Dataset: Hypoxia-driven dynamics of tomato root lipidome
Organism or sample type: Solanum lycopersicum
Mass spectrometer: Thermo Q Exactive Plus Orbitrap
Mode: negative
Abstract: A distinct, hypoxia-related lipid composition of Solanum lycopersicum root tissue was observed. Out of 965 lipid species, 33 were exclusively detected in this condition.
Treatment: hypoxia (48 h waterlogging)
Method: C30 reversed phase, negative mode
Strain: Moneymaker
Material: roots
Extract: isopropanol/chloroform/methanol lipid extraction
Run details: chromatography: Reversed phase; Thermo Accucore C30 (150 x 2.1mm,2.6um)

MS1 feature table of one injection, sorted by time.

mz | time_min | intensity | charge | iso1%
682.4872 | 12.43 | 1.1e5 | 1 | 32
798.5304 | 12.43 | 7.4e4 | 1 | 45
577.4468 | 12.48 | 8.6e4 | 1 | 36
791.5550 | 12.48 | 5.5e4 | - | -
974.4905 | 12.52 | 5.0e4 | - | -
826.6258 | 12.56 | 7.5e4 | - | -
790.5509 | 12.58 | 2.7e5 | - | -
975.4905 | 12.58 | 8.6e4 | - | -
112.9977 | 12.58 | 8.5e4 | - | -
112.9798 | 12.58 | 6.3e4 | - | -
816.5314 | 12.58 | 5.9e4 | - | -
894.5471 | 12.58 | 5.5e4 | - | -
803.5543 | 12.59 | 2.0e5 | 1 | 19
766.5412 | 12.60 | 1.4e5 | - | -
826.4784 | 12.62 | 1.5e5 | 1 | 53
826.6650 | 12.62 | 5.4e4 | 1 | 56
827.3417 | 12.62 | 5.3e4 | - | -
797.5340 | 12.62 | 5.0e4 | - | -
976.4902 | 12.62 | 5.0e4 | - | -
800.4671 | 12.62 | 5.0e4 | - | -
767.5486 | 12.65 | 5.2e4 | - | -
719.4871 | 12.65 | 3.0e5 | 1 | 39
754.5035 | 12.65 | 7.7e4 | 1 | 56
119.1063 | 12.67 | 5.6e4 | - | -
889.5297 | 12.70 | 1.4e5 | 1 | 47
116.9194 | 12.73 | 5.1e5 | - | -
947.5943 | 12.73 | 1.7e5 | 1 | 56
935.5192 | 12.73 | 1.2e5 | 1 | 60
791.5305 | 12.73 | 5.6e4 | 1 | 53
856.5248 | 12.76 | 1.3e5 | 1 | 60
578.4191 | 12.76 | 1.2e5 | 1 | 29
657.4498 | 12.76 | 7.7e4 | 1 | 41
106.6236 | 12.76 | 5.4e4 | - | -
112.9977 | 12.78 | 6.5e4 | - | -
146.9223 | 12.81 | 2.5e5 | - | -
741.4716 | 12.81 | 1.8e5 | 1 | 43
767.4874 | 12.81 | 6.6e4 | 1 | 34
760.5580 | 12.84 | 9.6e4 | - | -
715.4555 | 12.84 | 7.6e4 | 1 | 49
840.5454 | 12.86 | 5.1e5 | 1 | 45
